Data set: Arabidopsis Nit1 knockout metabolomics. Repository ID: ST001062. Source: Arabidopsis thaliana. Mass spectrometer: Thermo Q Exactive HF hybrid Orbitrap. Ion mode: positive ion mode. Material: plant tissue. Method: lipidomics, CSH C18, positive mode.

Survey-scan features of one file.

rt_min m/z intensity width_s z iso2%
6.32 663.4545 5.6e5 5 1 -
6.32 271.2425 5.4e5 4 - -
6.36 931.5960 1.0e6 4 1 22
6.36 536.6141 5.1e5 4 1 -
6.37 413.2668 8.2e5 7 1 -
6.37 301.1414 3.7e6 7 1 2
6.37 665.5920 8.3e5 4 - -
6.38 657.4869 5.5e5 4 1 -
6.39 163.1331 1.7e6 86 - -
6.39 601.5192 5.8e5 4 1 -
6.40 856.6886 1.6e6 6 1 16
6.40 664.5891 1.6e6 4 - -
6.40 773.5898 5.5e6 4 - -
6.40 794.5686 2.8e6 4 1 16
6.40 852.6550 2.5e6 3 1 16
6.40 830.6728 2.2e6 4 1 17
6.40 878.6703 2.0e6 4 1 19
6.40 816.5494 7.0e5 4 1 -
6.40 407.3679 5.5e5 4 - -
6.41 214.0804 1.0e6 13 - -
6.42 214.1018 1.2e6 13 - -
6.43 774.5925 1.4e6 4 - -
6.43 892.6088 1.2e6 3 1 -
6.43 798.6019 8.4e5 4 - -
6.43 866.6649 6.0e5 4 - -
6.43 891.5651 4.3e6 3 1 -
6.43 748.6612 1.9e6 4 1 16
6.43 840.6496 1.9e6 3 1 16
6.43 578.5307 6.4e5 8 - -
6.43 753.6173 6.4e5 2 1 -
6.43 769.4874 5.9e5 6 - -
6.44 545.5090 4.2e6 4 1 8
6.44 913.5472 5.2e5 3 1 -
6.48 552.5148 2.3e6 4 1 5
6.48 223.3819 1.9e6 3 2 -
6.48 223.6324 1.4e6 3 - -
6.48 662.5718 1.2e6 4 1 -
6.48 223.3889 1.1e6 3 2 -
6.48 875.5699 1.1e6 3 1 -
6.48 652.6726 1.0e6 4 1 -
